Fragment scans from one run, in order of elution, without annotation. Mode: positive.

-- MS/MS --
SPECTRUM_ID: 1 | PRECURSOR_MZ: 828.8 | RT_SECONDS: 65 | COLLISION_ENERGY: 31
325.2[29.2]
486.6[91.0]
489.9[39.3]
504.8[76.5]
606.0[40.4]
638.0[26.3]
648.7[100.0]
665.3[27.2]
679.0[41.8]
680.9[30.2]
727.2[48.3]
730.3[25.8]
768.0[25.7]
809.3[84.9]

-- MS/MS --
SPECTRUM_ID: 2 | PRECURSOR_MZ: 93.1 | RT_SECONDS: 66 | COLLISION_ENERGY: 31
57.2[11.2]
75.0[100.0]

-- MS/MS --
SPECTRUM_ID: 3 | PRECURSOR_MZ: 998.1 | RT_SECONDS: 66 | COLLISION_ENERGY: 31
288.9[3.0]
324.3[7.9]
325.0[68.1]
450.8[3.0]
486.1[38.5]
486.8[100.0]
504.6[5.7]
612.6[2.6]
647.9[6.8]
648.8[75.5]
666.8[18.6]
810.1[2.7]
810.8[16.2]
828.7[11.0]

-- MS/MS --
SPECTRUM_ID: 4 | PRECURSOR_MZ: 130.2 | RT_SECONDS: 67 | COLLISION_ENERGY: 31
84.1[100.0]

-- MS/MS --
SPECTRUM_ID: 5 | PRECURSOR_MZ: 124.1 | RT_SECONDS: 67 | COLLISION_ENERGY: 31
77.2[1.1]
80.2[4.0]
81.2[5.5]
95.1[4.2]
95.9[1.0]
97.1[6.2]
106.1[2.8]
107.0[3.6]
124.1[100.0]

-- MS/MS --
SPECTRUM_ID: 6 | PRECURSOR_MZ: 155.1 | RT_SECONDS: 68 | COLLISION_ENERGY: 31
107.2[8.7]
108.1[29.2]
109.1[27.3]
136.2[7.4]
137.1[100.0]
138.0[93.3]

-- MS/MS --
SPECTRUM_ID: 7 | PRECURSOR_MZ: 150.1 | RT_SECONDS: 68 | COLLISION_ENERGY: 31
104.1[32.8]
133.0[100.0]
134.1[2.2]

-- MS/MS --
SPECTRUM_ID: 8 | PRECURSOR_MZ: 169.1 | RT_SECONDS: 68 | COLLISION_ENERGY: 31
124.1[3.5]
126.1[4.6]
141.1[100.0]
142.1[5.8]
151.2[14.4]
152.1[28.4]
153.1[3.5]
169.1[2.7]

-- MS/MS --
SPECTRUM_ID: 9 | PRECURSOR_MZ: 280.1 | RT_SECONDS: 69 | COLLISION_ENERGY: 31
262.1[100.0]

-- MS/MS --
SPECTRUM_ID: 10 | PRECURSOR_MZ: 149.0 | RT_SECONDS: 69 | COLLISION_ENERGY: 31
102.1[2.1]
104.1[32.3]
130.2[3.1]
131.1[23.8]
133.0[100.0]

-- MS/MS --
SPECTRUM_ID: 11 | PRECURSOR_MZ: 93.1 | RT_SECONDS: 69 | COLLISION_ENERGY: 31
57.1[7.5]
75.1[100.0]

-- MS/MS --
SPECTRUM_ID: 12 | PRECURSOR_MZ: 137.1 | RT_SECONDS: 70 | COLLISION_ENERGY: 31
65.1[5.4]
73.1[2.7]
81.2[11.1]
90.1[6.9]
91.1[4.0]
94.2[3.2]
95.1[12.1]
100.1[5.4]
107.1[4.8]
108.3[7.0]
109.2[2.4]
110.0[4.7]
119.0[59.2]
137.1[100.0]

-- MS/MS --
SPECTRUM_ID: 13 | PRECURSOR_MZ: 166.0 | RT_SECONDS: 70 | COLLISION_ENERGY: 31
131.1[2.2]
148.9[100.0]

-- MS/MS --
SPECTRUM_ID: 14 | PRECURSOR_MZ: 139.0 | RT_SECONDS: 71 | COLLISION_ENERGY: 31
69.1[2.4]
81.2[5.5]
83.1[9.0]
93.1[6.5]
95.1[12.7]
96.1[3.6]
97.2[5.0]
110.1[7.2]
111.1[10.3]
120.1[5.7]
121.1[100.0]
122.1[2.1]

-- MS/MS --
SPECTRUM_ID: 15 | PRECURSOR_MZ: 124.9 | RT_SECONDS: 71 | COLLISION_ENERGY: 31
57.1[3.1]
67.0[5.1]
68.1[20.8]
69.2[20.6]
81.2[24.9]
82.3[14.8]
83.2[4.9]
95.3[3.6]
96.2[17.7]
97.1[38.3]
106.2[22.6]
107.2[100.0]
108.2[4.2]
125.0[13.6]

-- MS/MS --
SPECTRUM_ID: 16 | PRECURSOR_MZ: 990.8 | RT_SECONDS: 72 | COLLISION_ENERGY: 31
630.2[18.2]
755.5[72.6]
765.8[53.4]
772.1[14.7]
783.3[30.3]
810.5[42.6]
865.3[32.8]
888.5[43.4]
942.2[13.1]
942.8[29.7]
971.7[100.0]
972.6[18.2]

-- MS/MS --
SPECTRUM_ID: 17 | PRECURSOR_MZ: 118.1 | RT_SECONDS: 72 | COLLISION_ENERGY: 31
72.1[100.0]

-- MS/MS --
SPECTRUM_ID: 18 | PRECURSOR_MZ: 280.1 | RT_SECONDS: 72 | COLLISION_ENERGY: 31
262.1[100.0]

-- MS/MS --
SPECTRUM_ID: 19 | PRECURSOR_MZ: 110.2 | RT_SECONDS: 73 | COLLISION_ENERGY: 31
67.2[40.8]
68.0[6.6]
81.2[15.7]
82.1[19.0]
83.2[16.6]
93.0[100.0]
110.1[7.3]

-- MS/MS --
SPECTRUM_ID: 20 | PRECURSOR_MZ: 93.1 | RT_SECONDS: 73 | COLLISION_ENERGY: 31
57.1[8.9]
75.1[100.0]

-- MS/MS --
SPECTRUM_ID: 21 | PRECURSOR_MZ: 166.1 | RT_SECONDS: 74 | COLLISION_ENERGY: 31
120.1[6.9]
123.2[3.0]
124.1[5.2]
133.1[2.1]
138.1[3.0]
147.1[2.5]
148.4[11.5]
149.0[100.0]
150.1[2.8]
166.1[3.6]

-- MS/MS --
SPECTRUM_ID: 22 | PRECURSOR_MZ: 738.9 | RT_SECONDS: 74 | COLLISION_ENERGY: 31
386.8[73.2]
469.1[34.5]
489.3[40.1]
548.8[80.6]
555.1[22.6]
573.2[86.1]
590.1[82.4]
647.4[47.1]
685.5[43.3]
701.4[49.2]
719.3[100.0]

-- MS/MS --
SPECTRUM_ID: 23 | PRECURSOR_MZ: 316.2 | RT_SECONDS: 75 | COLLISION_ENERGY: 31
119.0[2.8]
137.1[100.0]
154.1[89.0]
298.2[12.6]

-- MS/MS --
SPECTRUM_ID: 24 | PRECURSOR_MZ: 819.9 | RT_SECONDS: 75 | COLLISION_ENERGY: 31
489.5[13.7]
504.4[10.8]
597.1[11.9]
626.0[23.1]
677.7[46.5]
697.2[15.1]
728.7[18.3]
729.9[31.5]
737.8[45.8]
758.2[42.7]
758.9[22.7]
763.0[10.8]
770.4[100.0]
800.5[18.7]

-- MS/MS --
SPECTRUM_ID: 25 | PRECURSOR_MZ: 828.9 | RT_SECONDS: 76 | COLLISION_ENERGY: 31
324.9[17.6]
411.1[3.6]
486.9[60.4]
576.7[4.1]
595.8[4.3]
648.6[100.0]
667.1[7.0]
682.5[6.1]
730.0[7.3]
738.4[16.7]
758.0[3.4]
774.9[3.3]
802.9[8.2]
810.8[62.9]

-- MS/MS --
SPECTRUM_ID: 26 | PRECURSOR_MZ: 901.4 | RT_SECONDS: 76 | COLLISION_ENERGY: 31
377.9[10.2]
545.2[64.0]
595.4[22.0]
670.9[13.5]
681.1[8.5]
739.2[9.0]
799.4[17.9]
809.5[33.2]
810.5[65.6]
827.3[10.8]
847.1[40.6]
852.2[17.9]
855.2[100.0]
883.0[39.0]

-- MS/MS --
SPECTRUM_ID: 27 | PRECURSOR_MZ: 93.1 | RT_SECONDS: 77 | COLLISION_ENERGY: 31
57.1[11.4]
75.1[100.0]

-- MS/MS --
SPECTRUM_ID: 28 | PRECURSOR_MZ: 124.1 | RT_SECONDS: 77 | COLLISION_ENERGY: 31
107.1[100.0]

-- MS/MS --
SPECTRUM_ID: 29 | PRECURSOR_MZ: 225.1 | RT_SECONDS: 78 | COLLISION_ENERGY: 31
208.0[100.0]

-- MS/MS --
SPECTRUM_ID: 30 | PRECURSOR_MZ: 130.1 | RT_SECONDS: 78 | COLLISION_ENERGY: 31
84.1[100.0]
102.0[2.1]

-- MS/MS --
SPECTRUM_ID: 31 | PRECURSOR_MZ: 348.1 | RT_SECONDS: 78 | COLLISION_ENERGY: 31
119.1[6.5]
136.1[100.0]
137.2[4.8]
268.1[3.5]
330.1[24.2]
331.2[3.3]

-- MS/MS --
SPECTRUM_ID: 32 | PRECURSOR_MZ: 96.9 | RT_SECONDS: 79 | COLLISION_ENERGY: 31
55.0[36.4]
67.0[3.2]
68.6[10.7]
69.2[84.7]
77.0[2.0]
79.1[100.0]
81.2[3.4]

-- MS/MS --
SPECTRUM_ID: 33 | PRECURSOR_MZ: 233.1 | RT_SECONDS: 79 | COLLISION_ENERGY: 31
86.1[9.8]
104.1[100.0]
170.1[7.3]
187.1[4.2]
197.1[3.4]
215.2[8.6]
216.1[80.6]
217.1[2.0]

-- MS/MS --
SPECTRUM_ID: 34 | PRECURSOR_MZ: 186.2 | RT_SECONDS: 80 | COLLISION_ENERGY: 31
140.1[19.7]
168.1[5.3]
169.1[100.0]

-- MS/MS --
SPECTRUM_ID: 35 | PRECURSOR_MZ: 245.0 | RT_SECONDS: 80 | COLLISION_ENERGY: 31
113.2[100.0]

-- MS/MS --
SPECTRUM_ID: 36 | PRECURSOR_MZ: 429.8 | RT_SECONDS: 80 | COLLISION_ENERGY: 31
140.3[3.1]
169.2[7.6]
186.1[59.7]
237.2[3.7]
341.1[100.0]
342.2[22.6]
353.1[26.8]
354.2[7.9]
370.1[9.2]
371.2[5.3]
385.2[2.9]
389.2[2.7]
412.3[3.4]
413.2[10.1]

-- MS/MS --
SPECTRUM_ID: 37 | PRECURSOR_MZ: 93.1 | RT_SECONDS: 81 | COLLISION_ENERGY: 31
57.1[10.1]
75.1[100.0]

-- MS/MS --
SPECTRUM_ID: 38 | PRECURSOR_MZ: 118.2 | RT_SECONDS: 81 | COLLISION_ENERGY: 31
58.1[3.0]
72.1[57.9]
76.1[4.0]
100.1[100.0]

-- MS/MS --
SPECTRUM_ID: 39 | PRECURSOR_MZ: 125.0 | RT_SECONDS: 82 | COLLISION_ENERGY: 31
67.0[2.8]
68.1[4.9]
69.2[18.4]
79.2[4.1]
81.2[10.3]
82.1[4.9]
83.2[4.8]
93.1[3.1]
96.2[6.6]
97.1[24.0]
106.1[8.7]
107.1[100.0]
108.1[5.2]
125.2[6.7]

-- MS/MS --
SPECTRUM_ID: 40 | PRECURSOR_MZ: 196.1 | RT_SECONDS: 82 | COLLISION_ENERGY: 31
163.9[3.5]
178.0[100.0]
179.1[7.0]
196.1[28.6]

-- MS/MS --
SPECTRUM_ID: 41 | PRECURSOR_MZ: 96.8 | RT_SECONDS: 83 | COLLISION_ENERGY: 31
55.2[29.6]
67.0[4.2]
68.1[4.9]
69.1[67.4]
79.2[100.0]
97.2[3.0]

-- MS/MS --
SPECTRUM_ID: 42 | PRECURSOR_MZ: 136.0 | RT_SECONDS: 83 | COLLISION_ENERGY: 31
89.1[4.3]
107.2[4.3]
119.0[100.0]

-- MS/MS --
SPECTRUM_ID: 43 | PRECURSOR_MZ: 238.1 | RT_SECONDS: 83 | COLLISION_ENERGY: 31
178.2[4.9]
192.1[8.7]
194.1[26.3]
195.1[2.4]
202.1[2.8]
220.1[100.0]
221.2[10.1]

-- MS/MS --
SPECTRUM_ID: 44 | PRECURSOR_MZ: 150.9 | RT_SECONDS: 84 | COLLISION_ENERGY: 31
89.1[7.4]
93.2[8.9]
95.2[2.5]
104.1[7.0]
107.1[100.0]
109.1[20.1]
122.1[7.9]
123.1[33.2]
132.0[19.1]
133.1[47.2]
134.1[5.6]

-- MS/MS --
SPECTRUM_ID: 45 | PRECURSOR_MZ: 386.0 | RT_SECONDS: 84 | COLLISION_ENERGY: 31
134.1[7.3]
137.1[2.0]
232.1[2.6]
250.0[100.0]

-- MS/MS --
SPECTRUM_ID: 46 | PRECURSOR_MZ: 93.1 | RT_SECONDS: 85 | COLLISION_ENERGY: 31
57.1[11.7]
75.0[100.0]

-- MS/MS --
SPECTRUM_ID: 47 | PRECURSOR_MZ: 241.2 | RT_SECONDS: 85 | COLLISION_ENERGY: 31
84.1[23.6]
85.1[2.3]
98.1[3.4]
128.1[27.2]
129.2[2.4]
130.1[3.4]
144.1[15.3]
168.1[3.8]
196.1[100.0]
197.2[10.2]
213.2[6.7]
223.1[2.4]
241.2[5.8]

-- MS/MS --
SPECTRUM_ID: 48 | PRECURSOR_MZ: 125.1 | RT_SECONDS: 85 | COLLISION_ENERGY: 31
67.9[9.7]
69.1[22.1]
79.0[4.9]
81.2[16.1]
82.1[12.9]
83.2[4.9]
84.2[2.8]
96.1[5.0]
97.1[25.8]
98.1[3.9]
106.2[11.5]
107.1[100.0]
108.1[11.6]
125.2[11.3]

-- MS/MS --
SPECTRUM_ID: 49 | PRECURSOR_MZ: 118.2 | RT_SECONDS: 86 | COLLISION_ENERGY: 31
57.1[2.1]
72.1[100.0]
100.1[8.1]

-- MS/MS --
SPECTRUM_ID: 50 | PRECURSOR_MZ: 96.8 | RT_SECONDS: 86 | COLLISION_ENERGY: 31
55.2[31.3]
57.3[7.7]
67.2[8.1]
69.0[69.3]
79.1[100.0]
87.9[2.6]

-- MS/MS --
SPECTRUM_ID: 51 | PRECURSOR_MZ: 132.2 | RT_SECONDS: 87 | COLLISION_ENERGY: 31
86.2[100.0]

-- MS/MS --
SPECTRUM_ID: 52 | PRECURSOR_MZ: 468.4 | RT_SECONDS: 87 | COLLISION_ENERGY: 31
213.2[14.9]
317.9[28.3]
364.6[12.5]
373.4[100.0]
382.3[65.7]
383.0[25.5]
408.3[25.6]
416.9[73.3]
422.0[20.3]
428.7[12.3]
430.8[95.3]
431.4[34.8]
439.3[18.1]
459.5[67.8]

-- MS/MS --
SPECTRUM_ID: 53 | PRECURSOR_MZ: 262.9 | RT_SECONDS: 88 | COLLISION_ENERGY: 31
86.2[5.5]
132.1[100.0]
173.1[6.1]
187.1[6.1]
217.1[3.3]
231.0[17.2]
245.0[4.4]

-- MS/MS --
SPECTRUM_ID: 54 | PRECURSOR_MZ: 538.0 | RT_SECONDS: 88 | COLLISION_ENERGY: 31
245.0[100.0]
406.2[9.2]
406.9[34.6]
529.1[11.6]

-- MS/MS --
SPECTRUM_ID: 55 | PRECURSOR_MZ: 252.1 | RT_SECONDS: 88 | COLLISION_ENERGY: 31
136.1[43.0]
137.1[2.3]
162.1[34.1]
163.1[2.9]
188.1[6.6]
192.1[14.1]
206.1[57.2]
207.1[6.2]
234.1[100.0]
235.1[10.5]

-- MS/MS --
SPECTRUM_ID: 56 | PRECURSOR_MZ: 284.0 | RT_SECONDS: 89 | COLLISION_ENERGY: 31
152.2[100.0]

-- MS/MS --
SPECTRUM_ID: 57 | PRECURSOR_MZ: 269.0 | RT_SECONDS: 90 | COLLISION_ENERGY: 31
137.2[100.0]

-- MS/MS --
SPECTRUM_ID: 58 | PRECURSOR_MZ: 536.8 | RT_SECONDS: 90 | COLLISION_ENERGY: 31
268.9[100.0]
400.9[3.4]

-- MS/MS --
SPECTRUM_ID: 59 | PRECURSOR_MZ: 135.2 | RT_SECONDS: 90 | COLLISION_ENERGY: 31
89.2[100.0]

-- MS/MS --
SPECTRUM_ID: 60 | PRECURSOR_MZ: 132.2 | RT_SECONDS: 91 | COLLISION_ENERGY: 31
86.1[100.0]

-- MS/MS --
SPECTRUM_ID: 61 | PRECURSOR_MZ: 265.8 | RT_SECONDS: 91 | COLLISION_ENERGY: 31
122.1[8.5]
131.1[15.6]
132.1[100.0]
135.2[26.2]
144.1[8.5]
175.9[22.4]
190.0[21.2]
191.1[46.0]
218.9[34.5]
220.1[10.3]
234.0[47.1]
247.1[46.3]
248.2[20.6]
251.0[24.7]

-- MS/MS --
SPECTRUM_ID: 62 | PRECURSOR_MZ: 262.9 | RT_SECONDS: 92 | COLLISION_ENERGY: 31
86.2[5.6]
131.4[7.7]
132.2[100.0]
173.1[29.0]
174.1[6.1]
186.5[5.7]
187.1[20.1]
204.2[23.9]
216.0[30.3]
217.0[21.8]
219.2[4.9]
230.9[58.9]
244.0[25.4]
245.0[11.5]

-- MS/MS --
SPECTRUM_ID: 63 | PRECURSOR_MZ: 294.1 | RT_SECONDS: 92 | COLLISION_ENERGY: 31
276.2[100.0]

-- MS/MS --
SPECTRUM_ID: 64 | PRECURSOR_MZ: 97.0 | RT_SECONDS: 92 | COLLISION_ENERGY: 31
55.2[100.0]

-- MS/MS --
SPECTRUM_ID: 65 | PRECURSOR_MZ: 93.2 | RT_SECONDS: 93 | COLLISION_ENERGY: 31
77.2[100.0]

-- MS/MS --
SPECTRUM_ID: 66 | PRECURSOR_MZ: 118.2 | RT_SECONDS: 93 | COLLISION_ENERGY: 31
72.1[100.0]
100.1[2.8]

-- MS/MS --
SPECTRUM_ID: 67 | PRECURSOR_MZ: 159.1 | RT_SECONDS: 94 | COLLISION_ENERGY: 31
99.1[100.0]
100.1[62.7]
117.1[10.8]
141.0[20.9]

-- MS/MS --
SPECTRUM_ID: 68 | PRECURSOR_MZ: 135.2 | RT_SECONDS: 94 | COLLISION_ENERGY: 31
89.1[100.0]

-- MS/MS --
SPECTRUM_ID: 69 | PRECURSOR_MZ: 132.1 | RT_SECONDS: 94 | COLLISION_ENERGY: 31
86.1[100.0]

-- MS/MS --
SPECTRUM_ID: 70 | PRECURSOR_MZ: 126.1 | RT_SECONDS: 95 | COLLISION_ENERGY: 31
109.1[100.0]

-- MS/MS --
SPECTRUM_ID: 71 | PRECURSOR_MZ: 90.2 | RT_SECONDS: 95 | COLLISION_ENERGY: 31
61.4[11.0]
62.1[38.9]
72.0[100.0]

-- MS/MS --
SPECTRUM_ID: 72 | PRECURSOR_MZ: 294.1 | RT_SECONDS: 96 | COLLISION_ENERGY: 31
276.2[100.0]

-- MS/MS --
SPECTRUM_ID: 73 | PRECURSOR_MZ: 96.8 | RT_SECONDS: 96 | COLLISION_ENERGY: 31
55.1[26.2]
68.0[2.2]
69.1[88.3]
79.1[100.0]
97.2[15.6]

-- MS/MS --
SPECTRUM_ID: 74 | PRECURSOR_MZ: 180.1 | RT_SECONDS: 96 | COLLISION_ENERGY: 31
110.1[21.1]
111.1[3.9]
133.3[19.6]
134.2[21.2]
135.0[31.4]
137.1[100.0]
138.2[6.1]
151.2[3.3]
152.0[3.2]
161.3[6.6]
162.1[34.7]
163.1[53.0]
165.1[5.4]
180.2[57.5]

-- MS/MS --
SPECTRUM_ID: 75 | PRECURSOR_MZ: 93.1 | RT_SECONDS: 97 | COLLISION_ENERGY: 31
57.1[13.3]
75.0[100.0]

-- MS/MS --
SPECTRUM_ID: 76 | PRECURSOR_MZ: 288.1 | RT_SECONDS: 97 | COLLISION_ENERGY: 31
270.2[100.0]

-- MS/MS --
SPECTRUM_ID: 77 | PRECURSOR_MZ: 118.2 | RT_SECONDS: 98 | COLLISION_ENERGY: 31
72.1[100.0]

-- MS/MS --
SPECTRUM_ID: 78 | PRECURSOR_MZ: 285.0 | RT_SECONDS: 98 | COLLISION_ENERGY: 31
153.1[100.0]

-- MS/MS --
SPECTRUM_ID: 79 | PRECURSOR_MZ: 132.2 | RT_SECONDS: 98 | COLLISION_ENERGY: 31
86.1[100.0]

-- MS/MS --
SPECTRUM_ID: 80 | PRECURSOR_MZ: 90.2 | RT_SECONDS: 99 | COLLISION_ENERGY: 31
58.2[2.3]
60.2[4.0]
61.1[13.1]
62.1[47.4]
72.1[100.0]
73.2[2.9]

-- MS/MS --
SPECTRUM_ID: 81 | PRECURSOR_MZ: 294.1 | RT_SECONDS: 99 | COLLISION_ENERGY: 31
276.2[100.0]

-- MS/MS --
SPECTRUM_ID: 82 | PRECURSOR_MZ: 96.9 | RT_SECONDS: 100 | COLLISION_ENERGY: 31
55.2[40.0]
67.2[8.3]
68.1[2.5]
69.1[66.3]
79.2[100.0]
88.1[7.6]
97.1[5.3]

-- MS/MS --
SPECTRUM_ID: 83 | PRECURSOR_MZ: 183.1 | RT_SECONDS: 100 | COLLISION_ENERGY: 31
105.1[2.5]
126.1[5.5]
134.3[4.5]
135.2[6.2]
136.1[22.9]
137.2[3.4]
152.1[2.2]
154.4[10.2]
155.1[100.0]
156.1[8.5]
164.0[18.9]
165.0[8.8]
166.0[2.4]
183.0[2.3]

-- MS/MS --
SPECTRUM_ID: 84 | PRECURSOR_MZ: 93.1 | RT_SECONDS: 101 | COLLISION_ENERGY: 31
57.2[13.0]
75.1[100.0]

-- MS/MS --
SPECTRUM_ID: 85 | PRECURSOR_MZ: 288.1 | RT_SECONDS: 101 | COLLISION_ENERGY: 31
153.1[2.2]
270.1[100.0]

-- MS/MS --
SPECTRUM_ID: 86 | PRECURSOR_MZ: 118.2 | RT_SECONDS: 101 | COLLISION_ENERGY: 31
72.1[100.0]

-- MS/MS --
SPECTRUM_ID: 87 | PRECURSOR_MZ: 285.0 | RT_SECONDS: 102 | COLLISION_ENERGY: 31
153.1[100.0]

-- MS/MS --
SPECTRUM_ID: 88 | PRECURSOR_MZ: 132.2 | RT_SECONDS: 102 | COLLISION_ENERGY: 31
86.2[100.0]

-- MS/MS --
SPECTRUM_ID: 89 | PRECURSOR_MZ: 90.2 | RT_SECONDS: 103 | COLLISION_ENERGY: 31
60.3[3.7]
61.9[59.8]
72.1[100.0]
73.2[7.0]

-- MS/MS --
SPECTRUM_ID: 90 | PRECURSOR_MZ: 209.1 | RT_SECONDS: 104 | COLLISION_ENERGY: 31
163.1[2.7]
192.1[100.0]

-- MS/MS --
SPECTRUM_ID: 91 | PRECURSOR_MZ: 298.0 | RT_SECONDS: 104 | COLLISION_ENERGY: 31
152.1[100.0]

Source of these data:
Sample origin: Rattus norvegicus
MS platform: Thermo Q Exactive Orbitrap
Method: positive mode, reversed phase C18-PFP
Material: brain tissue
Run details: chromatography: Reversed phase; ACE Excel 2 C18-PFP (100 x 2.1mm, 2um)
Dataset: Cocaine administration and withdrawal
